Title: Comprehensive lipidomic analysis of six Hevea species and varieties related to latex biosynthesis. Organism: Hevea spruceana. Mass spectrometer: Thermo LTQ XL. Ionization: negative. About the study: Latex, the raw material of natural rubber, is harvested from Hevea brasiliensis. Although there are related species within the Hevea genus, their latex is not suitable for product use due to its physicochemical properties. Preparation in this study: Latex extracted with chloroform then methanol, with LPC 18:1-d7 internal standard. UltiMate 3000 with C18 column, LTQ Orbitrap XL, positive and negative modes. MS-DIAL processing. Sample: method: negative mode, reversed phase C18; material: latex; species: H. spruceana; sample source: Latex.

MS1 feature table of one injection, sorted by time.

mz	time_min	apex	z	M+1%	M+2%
544.0	3.73	2.1e3	-	-	-
250.2	3.75	2.5e3	-	-	-
880.4	3.78	2.3e3	-	-	-
1122.3	3.88	3.0e3	-	-	-
1146.0	3.88	2.6e3	-	-	-
1262.7	3.88	2.6e3	-	-	-
641.1	3.94	1.2e4	-	-	-
543.1	3.95	8.7e3	-	-	-
210.9	3.95	3.1e3	-	-	-
1163.1	3.99	2.1e3	-	-	-
249.1	4.11	1.5e4	-	-	-
233.2	4.11	8.4e3	-	-	-
249.1	4.19	1.4e4	-	-	-
210.9	4.21	2.7e3	-	-	-
544.1	4.25	2.6e3	-	-	-
249.1	4.39	1.4e4	-	-	-
544.1	4.39	2.4e3	-	-	-
425.1	4.52	2.8e3	-	-	-
211.0	4.52	2.5e3	-	-	-
1146.0	4.56	2.6e3	-	-	-
250.2	4.64	2.7e3	-	-	-
249.1	4.75	1.4e4	-	-	-
544.1	4.75	2.1e3	-	-	-
387.0	4.76	2.6e3	-	-	-
1122.3	4.97	3.0e3	-	-	-
425.1	5.00	2.5e3	-	-	-
544.1	5.07	2.1e3	-	-	-
641.1	5.13	1.3e4	-	-	-
1262.7	5.16	2.9e3	-	-	-
249.1	5.18	1.4e4	1	14	-
1190.6	5.22	2.2e3	-	-	-
544.1	5.23	2.7e3	-	-	-
210.9	5.32	2.5e3	-	-	-
1262.7	5.46	2.3e3	-	-	-
1146.0	5.52	2.5e3	-	-	-
425.1	5.53	3.6e3	-	-	-
250.1	5.53	2.1e3	-	-	-
210.9	5.59	2.8e3	-	-	-
250.2	5.59	2.3e3	-	-	-
642.1	5.95	4.8e3	-	-	-
231.2	5.97	1.4e3	-	-	-
250.2	5.98	2.4e3	-	-	-
233.2	6.02	8.0e3	-	-	-
1146.0	6.08	2.8e3	-	-	-
502.1	6.28	5.2e3	-	-	-
544.1	6.30	2.1e3	-	-	-
643.1	6.41	2.1e3	-	-	-
425.1	6.57	4.1e3	-	-	-
250.1	6.57	2.7e3	-	-	-
1262.7	6.67	2.7e3	-	-	-
637.1	7.10	2.4e3	-	-	-
249.1	7.13	1.5e4	1	14	-
544.1	7.31	2.5e3	-	-	-
501.1	7.33	1.7e4	-	-	-
233.2	7.51	7.3e3	-	-	-
1262.7	7.51	1.9e3	-	-	-
517.1	7.57	3.8e3	-	-	-
502.1	7.61	6.3e3	-	-	-
485.2	7.62	3.0e3	-	-	-
325.2	7.66	3.7e3	-	-	-
250.2	7.66	2.9e3	-	-	-
503.1	7.74	3.0e3	-	-	-
249.1	7.79	1.4e4	-	-	-
233.2	7.79	6.9e3	-	-	-
1262.7	7.82	2.3e3	-	-	-
544.1	7.85	2.0e3	-	-	-
485.3	7.90	4.3e3	-	-	-
425.1	8.00	5.0e3	-	-	-
1190.6	8.01	2.3e3	-	-	-
503.1	8.06	4.4e3	-	-	-
594.2	8.27	4.6e3	-	-	-
1129.3	8.33	7.2e3	-	-	-
485.3	8.33	5.0e3	-	-	-
1146.0	8.35	2.8e3	-	-	-
593.2	8.39	1.1e4	-	-	-
485.3	8.57	5.6e3	-	-	-
503.1	8.57	5.5e3	-	-	-
250.1	8.67	3.0e3	-	-	-
387.0	8.72	2.5e3	-	-	-
573.4	8.75	2.7e4	1	27	-
503.1	8.97	6.3e3	-	-	-
211.0	8.98	1.6e3	-	-	-
501.1	8.99	1.4e4	-	-	-
594.2	9.03	5.6e3	-	-	-
233.2	9.04	6.9e3	-	-	-
543.1	9.09	8.4e3	-	-	-
573.4	9.12	1.4e5	1	42	7
485.3	9.12	7.0e3	-	-	-
1262.7	9.12	2.5e3	-	-	-
641.4	9.19	2.3e4	-	-	-
513.4	9.19	2.3e4	1	30	-
625.4	9.19	1.1e4	-	-	-
572.4	9.19	9.2e3	-	-	-
563.4	9.19	9.0e3	-	-	-
593.2	9.34	1.4e4	-	-	-
486.3	9.42	3.3e3	-	-	-
250.2	9.42	2.1e3	-	-	-
543.1	9.49	7.1e3	-	-	-
503.1	9.64	4.4e3	-	-	-
659.1	9.71	2.2e3	-	-	-
485.3	9.73	1.0e4	-	-	-
713.2	9.85	2.5e3	-	-	-
637.1	10.03	9.8e3	-	-	-
425.1	10.03	4.6e3	-	-	-
250.1	10.08	3.5e3	-	-	-
1106.1	10.11	3.3e3	-	-	-
473.3	10.23	4.1e4	1	29	-
621.2	10.23	2.5e3	-	-	-
1163.1	10.23	2.0e3	-	-	-
642.1	10.28	4.2e3	-	-	-
1146.0	10.31	2.8e3	-	-	-
757.2	10.33	4.3e3	-	-	-
1262.7	10.36	2.5e3	-	-	-
1106.1	10.38	2.7e3	-	-	-
638.2	10.44	4.8e3	-	-	-
544.1	10.52	2.6e3	-	-	-
233.1	10.55	7.5e3	-	-	-
485.3	10.59	6.9e3	-	-	-
1146.0	10.65	2.8e3	-	-	-
517.1	10.66	3.2e3	-	-	-
249.1	10.71	1.8e4	1	20	-
1190.6	10.72	2.3e3	-	-	-
577.2	10.79	4.1e3	-	-	-
233.2	10.80	7.9e3	-	-	-
594.2	10.80	4.9e3	-	-	-
1122.3	10.80	3.3e3	-	-	-
621.2	10.80	2.1e3	-	-	-
1106.1	10.88	3.0e3	-	-	-
473.3	10.89	2.3e3	-	-	-
757.2	10.90	5.0e3	-	-	-
425.1	10.96	3.8e3	-	-	-
250.1	10.96	3.0e3	-	-	-
1146.1	11.02	2.5e3	-	-	-
517.1	11.02	2.5e3	-	-	-
1262.7	11.06	2.4e3	-	-	-
944.9	11.08	2.5e3	-	-	-
642.1	11.18	4.3e3	-	-	-
638.2	11.22	3.4e3	-	-	-
1129.3	11.25	7.1e3	-	-	-
577.2	11.26	3.0e3	-	-	-
713.2	11.31	8.4e3	-	-	-
233.2	11.36	6.3e3	-	-	-
994.9	11.40	3.1e3	-	-	-
485.3	11.46	5.6e3	-	-	-
715.2	11.61	2.4e3	-	-	-
249.1	11.62	1.5e4	-	-	-
685.2	11.62	2.7e3	-	-	-
638.2	11.62	2.1e3	-	-	-
229.0	11.63	1.3e3	-	-	-
543.1	11.65	6.2e3	-	-	-
1146.0	11.65	2.4e3	-	-	-
729.2	11.72	3.7e3	-	-	-
642.1	11.78	2.8e3	-	-	-
485.3	11.83	4.8e3	-	-	-
491.2	11.90	2.8e3	-	-	-
517.1	11.90	2.5e3	-	-	-
1044.9	11.93	5.1e3	-	-	-
1190.6	11.93	2.1e3	-	-	-
1122.3	11.96	3.5e3	-	-	-
715.2	11.97	2.9e3	-	-	-
237.0	11.97	1.4e3	-	-	-
249.1	12.04	1.5e4	-	-	-
477.2	12.18	2.4e3	-	-	-
517.1	12.22	2.9e3	-	-	-
503.1	12.22	2.0e3	-	-	-
642.1	12.23	2.9e3	-	-	-
250.2	12.31	2.0e3	-	-	-
729.4	12.36	9.6e3	1	39	-
485.3	12.43	4.4e3	-	-	-
789.2	12.43	3.2e3	-	-	-
1146.0	12.46	2.6e3	-	-	-
461.4	12.49	3.4e3	-	-	-
477.2	12.49	2.0e3	-	-	-
425.1	12.53	3.4e3	-	-	-
250.2	12.74	2.6e3	-	-	-
1262.7	12.74	2.6e3	-	-	-
1144.9	12.82	3.4e3	-	-	-
517.2	12.83	2.2e3	-	-	-
485.3	12.87	4.0e3	-	-	-
789.2	12.87	2.8e3	-	-	-
250.2	13.00	3.1e3	-	-	-
655.5	13.00	2.5e3	-	-	-
485.3	13.05	4.1e3	-	-	-
487.3	13.06	4.8e3	-	-	-
425.1	13.09	3.3e3	-	-	-
233.2	13.12	7.0e3	-	-	-
715.2	13.17	4.2e3	-	-	-
669.5	13.23	8.8e3	-	-	-
1146.0	13.26	2.9e3	-	-	-
249.1	13.44	1.5e4	-	-	-
543.1	13.47	5.8e3	-	-	-
477.2	13.50	2.7e3	-	-	-
1262.7	13.53	2.6e3	-	-	-
517.1	13.53	2.1e3	-	-	-
249.1	13.58	1.5e4	-	-	-
461.4	13.58	2.8e3	-	-	-
660.4	13.59	3.1e3	-	-	-
1190.6	13.59	2.2e3	-	-	-
714.2	13.65	1.3e4	-	-	-
685.2	13.67	4.8e3	-	-	-
